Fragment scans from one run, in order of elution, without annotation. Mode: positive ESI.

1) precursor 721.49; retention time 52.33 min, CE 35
Dominant [>70%]:
595.48
Minor [10-30%]:
596.49
Trace [<10%]:
703.59, 659.49, 614.72, 601.77, 577.82, 523.45, 521.58, 513.24, 462.43, 459.83, 404.97, 338.17, 317.52, 243.11

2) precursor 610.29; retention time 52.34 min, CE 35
Dominant [>70%]:
448.27, 397.30
Minor [10-30%]:
577.34, 449.28, 436.18, 398.31, 396.59, 368.35, 365.28, 195.08
Trace [<10%]:
593.41, 592.31, 591.36, 579.41, 578.32, 560.24, 548.39, 450.37, 437.18, 434.37, 413.34, 404.41, 399.42, 395.32, 380.35, 369.34, 366.27, 353.34, 337.31, 336.30, 333.41, 236.18, 224.35, 196.25, 192.23, 174.17

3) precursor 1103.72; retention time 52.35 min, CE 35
Dominant [>70%]:
665.36
Major [30-70%]:
1043.52, 666.39
Minor [10-30%]:
1084.68, 1083.67, 1044.50, 892.67, 647.37, 607.33, 486.38, 485.37
Trace [<10%]:
1086.72, 1085.62, 1077.70, 1045.60, 988.59, 970.69, 893.57, 891.71, 874.59, 859.46, 835.52, 834.48, 833.57, 745.49, 667.35, 648.45, 632.44, 608.41, 598.48, 536.30, 514.34, 504.27, 487.39, 391.41, 339.29

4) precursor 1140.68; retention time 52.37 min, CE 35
Dominant [>70%]:
1081.66
Major [30-70%]:
1121.80, 1082.70
Minor [10-30%]:
1123.72, 1122.70, 1083.76
Trace [<10%]:
1124.67, 1112.70, 1111.75, 1084.78, 1077.77, 1055.57, 1054.71, 1053.62, 1012.68, 1011.71, 1010.74, 914.61, 879.51

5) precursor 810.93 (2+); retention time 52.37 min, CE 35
Dominant [>70%]:
736.68
Major [30-70%]:
680.08
Minor [10-30%]:
1165.60, 1164.67, 1065.65, 737.60, 722.76, 681.23, 665.82
Trace [<10%]:
1223.97, 1222.73, 1221.58, 1166.82, 1066.53, 995.65, 994.47, 794.12, 793.34, 788.68, 787.88, 780.90, 756.54, 738.63, 728.54, 727.78, 723.74, 715.11, 666.55, 657.23, 555.40, 538.45, 497.89, 456.35, 439.46, 421.43, 308.25

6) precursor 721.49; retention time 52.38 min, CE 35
Dominant [>70%]:
595.52
Trace [<10%]:
703.55, 702.70, 701.49, 688.42, 687.43, 596.98, 596.34, 591.63, 577.51, 576.41, 540.46, 539.52, 523.53, 513.37, 503.55, 483.54, 453.48, 439.26, 387.44, 366.65, 355.30, 351.63, 349.40, 335.32, 333.19, 317.28, 303.13, 285.00, 276.24, 275.26, 261.57, 246.88

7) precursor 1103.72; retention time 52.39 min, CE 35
Dominant [>70%]:
665.37
Major [30-70%]:
1043.54, 666.42
Minor [10-30%]:
1084.66, 1083.63, 1044.61, 892.51, 647.37, 607.34, 486.36, 485.38
Trace [<10%]:
1085.69, 1046.83, 1045.68, 971.55, 894.46, 893.58, 891.28, 859.43, 835.30, 834.52, 746.19, 745.44, 667.52, 648.34, 632.48, 608.33, 536.31, 535.45, 514.44, 487.27, 422.38, 391.31, 372.30, 357.23, 339.28

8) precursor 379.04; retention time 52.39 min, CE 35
Dominant [>70%]:
310.03
Minor [10-30%]:
312.05, 311.06

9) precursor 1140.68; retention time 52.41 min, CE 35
Dominant [>70%]:
1081.66
Major [30-70%]:
1121.70, 1082.68
Minor [10-30%]:
1122.72, 1083.71
Trace [<10%]:
1124.80, 1123.65, 1112.73, 1111.63, 1084.80, 1054.65, 1053.71, 1011.74, 1010.61, 879.68

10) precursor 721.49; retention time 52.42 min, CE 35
Dominant [>70%]:
595.50
Minor [10-30%]:
596.52
Trace [<10%]:
710.97, 703.70, 702.55, 643.71, 623.42, 613.30, 577.43, 557.38, 513.48, 504.41, 502.51, 469.39, 457.70, 445.58, 440.43, 407.57, 373.45, 337.49, 336.42, 317.34, 276.45, 223.10, 213.49

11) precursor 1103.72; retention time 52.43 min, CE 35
Dominant [>70%]:
665.35
Major [30-70%]:
1043.43, 666.40
Minor [10-30%]:
1084.69, 1083.67, 1044.47, 892.40, 647.30, 607.29, 486.39, 485.32
Trace [<10%]:
1085.76, 1045.62, 988.78, 970.69, 894.52, 893.39, 891.42, 873.92, 835.49, 834.43, 746.45, 745.50, 667.39, 648.30, 638.50, 633.52, 632.42, 608.39, 598.25, 536.33, 504.27, 456.32, 391.39, 357.28, 339.21

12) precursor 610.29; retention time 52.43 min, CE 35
Dominant [>70%]:
448.29, 397.26
Minor [10-30%]:
577.34, 449.30, 436.21, 398.40, 365.30, 195.14
Trace [<10%]:
592.92, 592.18, 591.34, 579.27, 578.30, 560.43, 450.38, 437.36, 435.59, 434.17, 413.41, 404.22, 399.35, 395.42, 381.41, 380.38, 369.29, 368.28, 367.41, 366.28, 354.31, 349.18, 348.15, 336.43, 237.30, 236.23, 224.33, 174.16

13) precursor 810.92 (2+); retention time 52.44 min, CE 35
Dominant [>70%]:
736.66
Major [30-70%]:
680.19
Minor [10-30%]:
1165.57, 1164.66, 788.22, 737.61, 722.70
Trace [<10%]:
1223.57, 1222.65, 1221.70, 1166.48, 1067.54, 1066.71, 1065.65, 995.52, 994.63, 794.28, 793.43, 789.11, 781.29, 780.42, 728.54, 727.53, 723.80, 715.19, 681.14, 671.73, 667.47, 666.45, 665.75, 657.63, 611.90, 609.09, 456.32, 421.33, 308.32

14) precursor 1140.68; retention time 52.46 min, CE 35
Dominant [>70%]:
1081.64
Major [30-70%]:
1121.72, 1082.73
Minor [10-30%]:
1122.70, 1083.70
Trace [<10%]:
1124.73, 1123.74, 1112.88, 1111.97, 1084.72, 1055.59, 1054.82, 1053.70, 1012.69, 1011.71, 1010.76, 978.25, 964.60, 915.55, 914.57, 879.78, 810.46

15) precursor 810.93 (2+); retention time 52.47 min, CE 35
Dominant [>70%]:
736.64
Major [30-70%]:
680.14
Minor [10-30%]:
1221.80, 1164.59, 788.25, 737.55, 723.24, 722.43, 681.03, 666.09
Trace [<10%]:
1358.89, 1223.72, 1222.74, 1183.09, 1182.04, 1166.66, 1165.74, 1066.65, 1065.62, 995.60, 994.48, 794.71, 793.79, 793.02, 789.06, 780.65, 728.11, 724.21, 671.61, 667.16, 626.50, 555.34, 539.31, 456.34, 399.19, 308.14

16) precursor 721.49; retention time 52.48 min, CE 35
Dominant [>70%]:
595.54
Minor [10-30%]:
596.63
Trace [<10%]:
704.55, 703.42, 643.38, 614.59, 594.45, 577.72, 559.84, 558.62, 553.61, 539.73, 513.35, 486.72, 439.08, 387.84, 378.14, 366.40, 335.38, 317.73, 317.12, 297.52

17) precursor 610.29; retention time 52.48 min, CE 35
Dominant [>70%]:
448.30, 397.19
Minor [10-30%]:
577.27, 449.27, 436.21, 398.25, 365.25, 195.17
Trace [<10%]:
593.38, 592.38, 591.46, 579.37, 578.37, 548.44, 450.18, 437.32, 434.25, 404.35, 399.23, 395.32, 380.24, 369.39, 368.38, 367.53, 366.31, 364.29, 348.14, 337.23, 322.33, 237.30, 236.23, 224.29, 200.32, 196.18, 192.15, 174.25

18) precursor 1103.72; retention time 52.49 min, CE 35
Dominant [>70%]:
665.36
Major [30-70%]:
1043.53, 666.37
Minor [10-30%]:
1084.69, 1083.66, 1044.52, 892.44, 647.29, 607.37, 486.28, 485.41
Trace [<10%]:
1085.66, 1045.53, 989.47, 893.44, 891.70, 874.24, 860.49, 836.46, 835.47, 834.49, 745.98, 745.33, 667.50, 649.43, 648.40, 637.51, 633.52, 632.34, 608.31, 536.24, 504.27, 487.42, 391.38, 372.33, 339.35

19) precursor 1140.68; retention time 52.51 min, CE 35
Dominant [>70%]:
1081.68
Major [30-70%]:
1121.68, 1082.74
Minor [10-30%]:
1122.70, 1083.72
Trace [<10%]:
1124.88, 1123.74, 1111.78, 1093.91, 1084.64, 1055.60, 1054.52, 1053.66, 1013.80, 1011.66, 1010.55, 784.61

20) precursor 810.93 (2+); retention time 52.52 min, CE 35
Dominant [>70%]:
736.47, 680.16
Major [30-70%]:
737.18, 722.70
Minor [10-30%]:
1222.71, 1221.70, 1165.75, 1164.56, 1065.63, 788.03, 681.10, 666.22
Trace [<10%]:
1166.74, 1067.67, 1066.65, 995.45, 994.57, 977.60, 794.20, 793.23, 789.17, 780.35, 737.96, 729.22, 727.70, 723.65, 713.81, 682.16, 671.34, 667.11, 664.52, 609.66, 555.37, 538.29, 439.25, 421.33

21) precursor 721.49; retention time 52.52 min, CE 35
Dominant [>70%]:
595.49
Minor [10-30%]:
596.52
Trace [<10%]:
704.62, 686.84, 647.87, 646.45, 613.80, 590.68, 584.04, 577.55, 540.88, 531.67, 521.58, 519.26, 513.41, 511.32, 475.75, 453.65, 443.21, 439.40, 431.72, 411.60, 410.24, 366.79, 366.15, 335.04, 328.95, 318.31, 317.32, 313.89, 308.29, 281.47, 279.95, 278.43, 246.19, 235.34

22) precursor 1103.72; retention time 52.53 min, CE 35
Dominant [>70%]:
665.33
Major [30-70%]:
666.38
Minor [10-30%]:
1083.67, 1044.56, 1043.49, 892.44, 647.29, 486.37, 485.40
Trace [<10%]:
1085.70, 1084.69, 1077.89, 1045.53, 894.49, 893.33, 891.62, 874.55, 860.64, 859.47, 834.40, 746.45, 745.29, 667.35, 649.37, 648.36, 633.55, 632.51, 608.39, 607.41, 599.46, 598.39, 536.41, 514.41, 504.32, 487.45, 339.28

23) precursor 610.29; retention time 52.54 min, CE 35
Dominant [>70%]:
448.30, 397.28
Minor [10-30%]:
577.39, 449.33, 436.15, 398.40, 396.61, 368.27, 365.27, 195.18
Trace [<10%]:
593.48, 592.58, 591.40, 581.15, 579.42, 578.38, 576.76, 560.64, 548.24, 450.24, 437.37, 434.40, 413.28, 404.22, 399.44, 395.29, 380.26, 369.26, 366.37, 337.25, 336.39, 236.25, 224.31, 196.19, 192.17, 174.17

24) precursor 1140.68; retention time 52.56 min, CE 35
Dominant [>70%]:
1081.68
Major [30-70%]:
1121.71, 1082.71
Minor [10-30%]:
1123.77, 1122.76, 1083.75
Trace [<10%]:
1124.77, 1112.76, 1111.72, 1084.85, 1054.76, 1053.57, 1012.31, 1011.54, 1010.73, 914.54, 880.54

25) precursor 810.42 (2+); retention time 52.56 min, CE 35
Dominant [>70%]:
736.62
Major [30-70%]:
680.13
Minor [10-30%]:
1165.66, 1164.62, 1065.46, 722.35, 681.18, 666.07
Trace [<10%]:
1358.62, 1223.65, 1222.69, 1221.67, 1166.68, 1137.73, 1066.66, 995.54, 994.56, 793.97, 793.16, 788.73, 788.00, 780.27, 763.91, 738.07, 737.44, 728.21, 723.09, 714.16, 682.23, 671.11, 666.95, 626.40, 555.09, 538.41, 421.33, 308.34

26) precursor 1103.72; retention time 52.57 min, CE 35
Dominant [>70%]:
665.30
Major [30-70%]:
1043.50, 666.40
Minor [10-30%]:
1083.74, 1044.55, 892.39, 648.40, 647.29, 607.44, 486.39
Trace [<10%]:
1085.66, 1084.66, 1045.60, 989.61, 988.70, 894.44, 893.41, 874.82, 873.93, 859.30, 835.46, 834.46, 746.66, 745.40, 667.38, 649.41, 632.32, 608.48, 536.34, 514.36, 504.22, 487.49, 485.39, 456.08, 357.30, 339.34

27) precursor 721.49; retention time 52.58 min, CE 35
Dominant [>70%]:
595.53
Minor [10-30%]:
596.63
Trace [<10%]:
704.11, 703.39, 702.46, 673.67, 665.33, 613.56, 591.49, 578.79, 577.40, 559.62, 539.50, 523.47, 521.58, 512.37, 496.83, 489.80, 487.39, 463.34, 439.53, 422.22, 419.38, 356.56, 351.37, 335.24, 317.27, 296.53, 276.35

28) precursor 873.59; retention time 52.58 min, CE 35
Dominant [>70%]:
593.38
Major [30-70%]:
594.38, 533.37
Minor [10-30%]:
592.35, 534.35
Trace [<10%]:
595.38, 561.47, 535.34

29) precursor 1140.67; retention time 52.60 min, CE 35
Dominant [>70%]:
1081.65
Major [30-70%]:
1121.63, 1082.71
Minor [10-30%]:
1122.72, 1083.70
Trace [<10%]:
1124.72, 1123.68, 1112.86, 1111.73, 1084.81, 1054.69, 1053.76, 1011.59, 1010.79, 1010.09, 915.69, 914.58, 783.60

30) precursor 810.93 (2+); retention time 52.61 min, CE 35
Dominant [>70%]:
736.65, 680.11
Minor [10-30%]:
1221.61, 1165.64, 1164.66, 793.23, 788.19, 737.63, 722.65, 681.02, 666.11
Trace [<10%]:
1223.67, 1222.61, 1166.74, 1066.62, 1065.60, 994.62, 794.08, 789.25, 780.86, 735.96, 728.66, 727.64, 723.42, 714.59, 713.68, 682.48, 671.32, 667.26, 626.53, 611.68, 478.31, 457.30, 439.33, 421.34, 290.38

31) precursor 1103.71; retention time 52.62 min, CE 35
Dominant [>70%]:
665.32
Major [30-70%]:
1043.55, 666.38
Minor [10-30%]:
1084.68, 1083.70, 1044.49, 892.51, 647.42, 607.36, 486.36, 485.41
Trace [<10%]:
1085.72, 1077.71, 1045.58, 970.64, 894.56, 893.33, 891.76, 874.30, 860.53, 859.56, 834.58, 747.40, 745.48, 667.32, 648.43, 633.35, 632.33, 608.38, 598.41, 536.46, 514.24, 504.33, 391.30, 372.48, 339.37

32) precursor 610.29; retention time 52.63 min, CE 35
Dominant [>70%]:
448.29, 397.24
Minor [10-30%]:
577.38, 449.30, 436.36, 398.37, 368.27, 365.42, 195.09
Trace [<10%]:
593.50, 592.35, 591.24, 579.57, 578.39, 560.59, 450.42, 438.23, 437.24, 434.22, 399.44, 395.55, 380.46, 369.23, 366.44, 364.61, 354.30, 348.20, 337.34, 336.39, 322.34, 290.20, 236.21, 224.33, 196.13, 192.11, 174.20

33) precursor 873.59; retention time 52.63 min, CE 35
Dominant [>70%]:
593.42
Major [30-70%]:
594.38, 533.37
Minor [10-30%]:
592.39, 534.40
Trace [<10%]:
595.41, 561.45, 535.42

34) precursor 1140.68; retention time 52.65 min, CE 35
Dominant [>70%]:
1081.67
Major [30-70%]:
1121.71, 1082.69
Minor [10-30%]:
1122.71, 1083.69
Trace [<10%]:
1124.68, 1123.80, 1112.77, 1111.74, 1084.71, 1078.89, 1077.81, 1054.67, 1053.67, 1037.69, 1011.62, 1010.91, 914.46, 897.51, 879.87

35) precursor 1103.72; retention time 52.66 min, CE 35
Dominant [>70%]:
665.27
Major [30-70%]:
1043.62, 666.34
Minor [10-30%]:
1084.72, 1083.69, 1044.60, 892.48, 647.28, 607.35, 486.39, 485.36
Trace [<10%]:
1085.76, 1045.60, 1042.97, 988.63, 893.49, 891.46, 875.14, 860.63, 859.64, 835.56, 834.39, 746.40, 745.30, 667.52, 648.28, 632.33, 608.23, 598.57, 536.23, 514.29, 504.25, 487.15, 372.30, 357.17, 339.38

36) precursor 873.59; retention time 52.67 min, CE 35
Dominant [>70%]:
593.37
Major [30-70%]:
594.37, 533.36
Minor [10-30%]:
592.44, 534.34
Trace [<10%]:
596.51, 595.52, 561.39, 535.40

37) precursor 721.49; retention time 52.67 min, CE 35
Dominant [>70%]:
595.50
Minor [10-30%]:
596.50
Trace [<10%]:
704.60, 624.57, 623.66, 619.56, 577.45, 550.53, 523.63, 517.64, 513.48, 453.47, 431.50, 385.53, 379.00, 377.62, 366.38, 365.64, 337.54, 335.24, 327.19, 321.23, 317.40, 313.34, 309.40, 299.14, 293.08, 275.53, 261.36, 241.06

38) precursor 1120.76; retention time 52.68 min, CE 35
Dominant [>70%]:
1102.52
Major [30-70%]:
1044.51, 666.47, 665.34
Minor [10-30%]:
1101.54, 1093.86, 1084.58, 1043.21, 893.01
Trace [<10%]:
1094.92, 1085.62, 1074.58, 1058.98, 1045.42, 1030.62, 1010.75, 965.42, 964.75, 949.68, 897.64, 893.72, 861.53, 860.76, 834.62, 785.31, 778.41, 772.74, 765.69, 763.82, 731.60, 648.43, 647.59, 571.28, 570.33, 544.53, 340.33

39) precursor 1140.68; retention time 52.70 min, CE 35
Dominant [>70%]:
1081.65
Major [30-70%]:
1121.72, 1082.71
Minor [10-30%]:
1123.69, 1122.74, 1083.73
Trace [<10%]:
1124.68, 1112.69, 1111.57, 1084.67, 1054.79, 1053.75, 1011.69, 1010.56, 915.64, 914.61

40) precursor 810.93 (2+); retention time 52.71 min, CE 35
Dominant [>70%]:
737.15, 736.43, 680.18
Minor [10-30%]:
1221.72, 1165.68, 1164.64, 1065.62, 788.26, 722.64, 681.20, 665.87
Trace [<10%]:
1223.65, 1222.69, 1166.59, 1067.60, 1066.82, 995.47, 994.52, 793.88, 792.97, 789.11, 780.36, 764.16, 752.65, 738.11, 728.62, 727.63, 723.55, 682.79, 671.04, 666.75, 659.03, 609.37, 538.53, 439.27, 308.06

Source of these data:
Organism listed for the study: Solanum melongena
MS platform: LTQ-FT (Thermo Fisher Scientific)
Run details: tissue: peel of fruit; cultivar: Senryounigou; organism: Solanum melongena
Title: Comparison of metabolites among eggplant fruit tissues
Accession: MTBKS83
